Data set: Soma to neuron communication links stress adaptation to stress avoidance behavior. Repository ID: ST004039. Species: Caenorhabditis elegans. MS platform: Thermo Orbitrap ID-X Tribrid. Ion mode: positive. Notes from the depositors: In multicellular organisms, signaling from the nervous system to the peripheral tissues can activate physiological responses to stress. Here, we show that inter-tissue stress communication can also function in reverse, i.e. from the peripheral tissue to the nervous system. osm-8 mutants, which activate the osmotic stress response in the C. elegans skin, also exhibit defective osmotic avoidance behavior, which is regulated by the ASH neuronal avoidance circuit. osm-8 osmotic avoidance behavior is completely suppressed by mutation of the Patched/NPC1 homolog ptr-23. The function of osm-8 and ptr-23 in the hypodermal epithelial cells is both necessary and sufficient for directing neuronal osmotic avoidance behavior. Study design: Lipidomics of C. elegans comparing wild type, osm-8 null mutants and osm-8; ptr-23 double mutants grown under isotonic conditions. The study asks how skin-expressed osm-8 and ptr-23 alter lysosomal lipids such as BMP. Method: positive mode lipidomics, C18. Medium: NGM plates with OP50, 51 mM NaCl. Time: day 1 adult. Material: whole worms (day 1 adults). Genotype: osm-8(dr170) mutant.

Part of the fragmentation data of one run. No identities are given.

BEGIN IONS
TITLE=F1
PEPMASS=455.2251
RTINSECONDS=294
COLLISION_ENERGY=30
59.060 100
123.042 49
175.112 43
313.939 35
455.221 56
END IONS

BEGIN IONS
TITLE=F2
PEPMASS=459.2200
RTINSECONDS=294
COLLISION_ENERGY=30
59.060 100
81.009 41
253.249 49
359.080 45
END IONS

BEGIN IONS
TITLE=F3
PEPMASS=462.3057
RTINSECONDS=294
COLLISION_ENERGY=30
53.019 49
88.112 87
94.043 43
99.044 70
102.128 100
263.131 43
265.885 43
287.876 57
326.335 41
353.418 44
367.416 47
END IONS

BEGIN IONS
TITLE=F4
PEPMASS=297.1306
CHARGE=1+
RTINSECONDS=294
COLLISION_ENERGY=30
78.977 29
97.101 81
111.116 26
123.116 45
297.130 100
END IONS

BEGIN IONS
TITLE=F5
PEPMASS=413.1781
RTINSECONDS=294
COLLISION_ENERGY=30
59.060 14
121.063 4
123.041 5
171.004 17
186.946 5
189.015 21
209.078 6
223.094 6
236.228 4
301.141 100
369.086 4
END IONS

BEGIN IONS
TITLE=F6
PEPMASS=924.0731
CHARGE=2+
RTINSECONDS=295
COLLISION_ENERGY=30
166.160 56
184.073 81
202.107 90
216.123 100
285.181 46
415.551 37
499.298 46
924.076 58
1212.531 43
END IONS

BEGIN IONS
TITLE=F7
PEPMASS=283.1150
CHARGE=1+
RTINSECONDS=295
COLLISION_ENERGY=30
63.955 54
88.927 47
102.897 59
104.993 72
209.079 66
283.116 100
END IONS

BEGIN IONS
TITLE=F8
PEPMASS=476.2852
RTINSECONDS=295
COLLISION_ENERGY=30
59.060 100
74.096 70
88.112 52
97.064 42
END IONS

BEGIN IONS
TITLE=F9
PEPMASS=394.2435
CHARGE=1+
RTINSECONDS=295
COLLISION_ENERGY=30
56.716 81
75.896 87
141.567 100
END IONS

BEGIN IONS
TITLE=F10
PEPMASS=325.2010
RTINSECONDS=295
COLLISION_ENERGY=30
50.036 93
57.070 100
123.081 85
123.115 97
307.258 93
END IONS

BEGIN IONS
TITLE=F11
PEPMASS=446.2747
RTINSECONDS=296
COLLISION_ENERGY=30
59.060 36
88.112 100
102.128 30
371.353 28
END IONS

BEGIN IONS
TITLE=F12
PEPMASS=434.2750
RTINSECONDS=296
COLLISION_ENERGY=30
59.060 100
59.998 44
88.112 97
149.024 66
END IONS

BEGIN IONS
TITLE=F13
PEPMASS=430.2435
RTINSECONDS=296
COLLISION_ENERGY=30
88.112 100
97.064 36
102.128 41
308.842 29
END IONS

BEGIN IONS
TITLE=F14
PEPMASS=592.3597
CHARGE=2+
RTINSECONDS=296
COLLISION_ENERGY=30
123.117 75
141.093 26
166.159 31
202.109 29
227.243 27
236.533 27
285.183 32
467.318 36
574.372 100
574.875 58
982.589 77
END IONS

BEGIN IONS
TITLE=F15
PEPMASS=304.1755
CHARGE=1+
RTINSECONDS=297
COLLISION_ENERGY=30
57.665 98
59.267 76
89.476 86
113.060 77
264.039 100
276.801 85
END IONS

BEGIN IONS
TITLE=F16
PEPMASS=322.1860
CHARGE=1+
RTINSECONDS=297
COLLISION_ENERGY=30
51.467 91
52.659 96
116.163 100
END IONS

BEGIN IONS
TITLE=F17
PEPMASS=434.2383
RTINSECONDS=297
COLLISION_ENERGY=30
64.052 44
74.096 55
88.112 100
97.065 64
108.081 38
113.059 44
128.860 47
208.267 45
254.029 35
303.686 44
357.662 41
400.296 44
END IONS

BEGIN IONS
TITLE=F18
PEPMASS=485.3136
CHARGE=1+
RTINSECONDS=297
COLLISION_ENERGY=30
59.060 27
84.081 79
88.112 34
166.159 76
354.873 24
449.350 33
485.314 100
END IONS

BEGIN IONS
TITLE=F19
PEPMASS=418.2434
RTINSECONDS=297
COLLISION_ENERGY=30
67.913 38
88.112 100
99.044 41
133.076 86
134.079 37
145.180 37
END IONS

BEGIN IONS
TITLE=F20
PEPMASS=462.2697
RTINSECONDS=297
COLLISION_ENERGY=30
59.060 46
75.012 38
86.894 37
88.112 100
97.064 53
102.127 70
289.042 47
END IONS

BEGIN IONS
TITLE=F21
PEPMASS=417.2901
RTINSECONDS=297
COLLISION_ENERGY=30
59.060 32
123.080 12
133.076 100
265.223 11
END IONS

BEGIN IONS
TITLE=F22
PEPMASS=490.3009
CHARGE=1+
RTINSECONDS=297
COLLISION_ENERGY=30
59.061 54
88.112 100
94.116 30
461.282 32
END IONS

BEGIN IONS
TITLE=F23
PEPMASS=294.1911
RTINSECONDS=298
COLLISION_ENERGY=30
50.287 80
62.160 100
70.604 79
70.620 71
133.620 79
135.116 85
197.733 74
220.527 86
283.304 76
END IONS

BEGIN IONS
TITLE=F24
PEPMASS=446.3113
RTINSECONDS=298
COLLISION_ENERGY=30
88.112 100
102.128 41
123.081 34
386.991 31
END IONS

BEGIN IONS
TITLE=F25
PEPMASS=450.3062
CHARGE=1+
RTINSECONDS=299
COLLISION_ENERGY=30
51.685 26
59.060 88
60.081 46
71.249 28
88.112 100
END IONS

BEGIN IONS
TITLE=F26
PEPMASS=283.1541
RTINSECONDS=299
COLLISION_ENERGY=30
104.992 78
158.266 77
283.151 100
END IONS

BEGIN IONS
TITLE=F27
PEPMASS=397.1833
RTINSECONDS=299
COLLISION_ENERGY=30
59.060 83
125.866 72
162.907 67
168.071 66
209.079 100
380.327 69
END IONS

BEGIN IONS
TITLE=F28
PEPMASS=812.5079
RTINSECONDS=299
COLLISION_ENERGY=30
86.096 4
184.052 4
184.073 100
341.305 3
556.699 2
629.479 2
671.483 3
680.939 2
END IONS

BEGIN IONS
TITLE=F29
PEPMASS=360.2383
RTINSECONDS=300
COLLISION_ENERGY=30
88.112 100
101.059 37
267.102 38
END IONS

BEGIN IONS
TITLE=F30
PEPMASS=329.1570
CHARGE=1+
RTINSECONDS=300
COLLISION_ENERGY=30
55.084 53
65.084 63
109.101 68
202.829 71
264.076 61
329.157 100
END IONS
